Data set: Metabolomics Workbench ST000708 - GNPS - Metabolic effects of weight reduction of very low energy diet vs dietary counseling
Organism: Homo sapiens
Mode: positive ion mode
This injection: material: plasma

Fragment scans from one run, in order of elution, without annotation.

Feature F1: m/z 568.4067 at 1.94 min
strong (>30%): 510.3534
medium (5-30%): 568.4058 184.0727 492.3419

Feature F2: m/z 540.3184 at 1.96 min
strong (>30%): 540.3147
medium (5-30%): 203.0062 104.1055 262.0792
weak (<5%): 104.1179 162.9491 473.2709 100.1223

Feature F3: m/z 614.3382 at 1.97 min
strong (>30%): 614.3334 532.3337 451.2147 473.2605
medium (5-30%): 555.1628 597.4597 554.3149 496.1705 511.2365
weak (<5%): 203.0038

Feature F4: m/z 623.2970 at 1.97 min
strong (>30%): 623.2968
medium (5-30%): 563.2778 507.2521 492.3462 104.1076
weak (<5%): 448.1770 504.2031 507.2246 593.2198 507.2880

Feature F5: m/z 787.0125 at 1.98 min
strong (>30%): 532.3344
medium (5-30%): 473.2611 787.0069
weak (<5%): 533.3300 727.3064 104.1071

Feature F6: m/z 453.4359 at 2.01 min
strong (>30%): 453.4363 100.1113 336.3256
medium (5-30%): 102.1298 239.1507 393.1624 352.3270 436.3677 436.3357 189.1562

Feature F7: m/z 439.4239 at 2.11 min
strong (>30%): 439.4239 88.1129
medium (5-30%): 422.3525 239.1475 319.1930 240.1513 214.9549
weak (<5%): 267.2877 421.3005 352.3210

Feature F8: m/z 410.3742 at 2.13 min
strong (>30%): 410.3736 59.0630
medium (5-30%): 262.9760
weak (<5%): 149.0220 349.9807 352.3201 285.1639 88.1162 115.0758 393.3244

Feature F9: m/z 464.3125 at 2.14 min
strong (>30%): 464.3076
medium (5-30%): 292.2954 310.3093 446.2987 431.0823
weak (<5%): 390.2744 446.3262 447.1263 341.0224 282.0520

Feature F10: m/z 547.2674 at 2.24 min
strong (>30%): 547.2682
medium (5-30%): 59.0624
weak (<5%): 429.1292 487.2700

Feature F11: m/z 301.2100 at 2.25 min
strong (>30%): 301.2116
medium (5-30%): 180.9796
weak (<5%): 132.9328 283.1579 240.9952 241.0394 189.0023 96.9480 98.9761 245.0638

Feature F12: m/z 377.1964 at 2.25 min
strong (>30%): 256.9641 377.1951
medium (5-30%): 295.1893 317.1853 256.9889 335.1835 98.9743
weak (<5%): 317.0226 214.9580 154.9291

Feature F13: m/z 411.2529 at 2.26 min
strong (>30%): 310.1665
medium (5-30%): 351.1987 308.1501 394.1863 370.1999 351.1794
weak (<5%): 306.1376 280.1130 310.1936 411.2491

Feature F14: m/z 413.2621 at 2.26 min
strong (>30%): 413.2615 295.1939
medium (5-30%): 355.2182 353.1624 353.2484 353.2277 355.2601

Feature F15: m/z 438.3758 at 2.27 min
strong (>30%): 378.2039 421.3506 438.3786 239.1462
medium (5-30%): 377.1986 296.1932 296.2182 421.3822 380.1982 133.0886

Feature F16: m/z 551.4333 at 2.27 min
strong (>30%): 295.1919 551.4273
weak (<5%): 431.1200 313.2080 491.2842

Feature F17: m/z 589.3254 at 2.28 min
strong (>30%): 589.3174 469.1505 59.0642
medium (5-30%): 468.1899 467.1491 468.1533 333.1761 468.1701

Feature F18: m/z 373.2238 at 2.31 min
strong (>30%): 271.9385 295.1946 356.1101 264.2357
medium (5-30%): 373.2219 338.2721 355.2191 263.2350 312.9767 245.2172

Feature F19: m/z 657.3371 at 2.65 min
strong (>30%): 640.3099
medium (5-30%): 584.2492 657.3307 638.3055 637.3026 583.2446 528.1854
weak (<5%): 581.2372 582.2458 639.3080

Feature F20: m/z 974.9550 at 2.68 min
strong (>30%): 637.2999 659.2843 974.9562
medium (5-30%): 654.3282 638.3049 581.2446 660.2898
weak (<5%): 639.3052 582.2443 640.3155

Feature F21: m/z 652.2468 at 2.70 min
strong (>30%): 616.1517 644.2959 637.2967 637.3148 635.2869 635.3723
medium (5-30%): 579.2636 467.2079

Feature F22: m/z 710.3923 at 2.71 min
strong (>30%): 710.3893
medium (5-30%): 637.3030 650.1333 581.2404 74.0978
weak (<5%): 581.2142 650.0970 525.1884 525.4190 393.0865

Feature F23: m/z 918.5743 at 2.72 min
strong (>30%): 637.3008 918.5737
medium (5-30%): 581.2423
weak (<5%): 525.1820 282.2784

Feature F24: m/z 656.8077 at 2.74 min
strong (>30%): 637.3049 639.3082 640.3117 583.2494 581.2413
medium (5-30%): 656.8010 654.3365 525.1738 584.2546 526.1741

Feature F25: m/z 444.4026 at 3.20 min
strong (>30%): 324.2276 323.2232 310.2122
medium (5-30%): 384.2493 309.2108 100.1115 384.2820
weak (<5%): 444.4048 427.3044 315.1778

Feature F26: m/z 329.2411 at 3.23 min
strong (>30%): 329.2444 98.9855
medium (5-30%): 174.9919 253.0016 250.9947 176.9887
weak (<5%): 252.9892 80.9740 149.1081 81.0739

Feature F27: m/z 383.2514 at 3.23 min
strong (>30%): 323.2262 383.2555

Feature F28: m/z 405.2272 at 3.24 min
strong (>30%): 405.2285
medium (5-30%): 323.2217 347.2298
weak (<5%): 327.2891 241.0265 67.0564 95.0962 345.2284

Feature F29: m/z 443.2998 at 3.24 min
strong (>30%): 323.2242 309.2089
medium (5-30%): 383.2487
weak (<5%): 341.2319

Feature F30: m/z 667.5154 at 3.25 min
strong (>30%): 667.5110
medium (5-30%): 323.2234 309.2081 607.4951
weak (<5%): 383.2465 327.2139
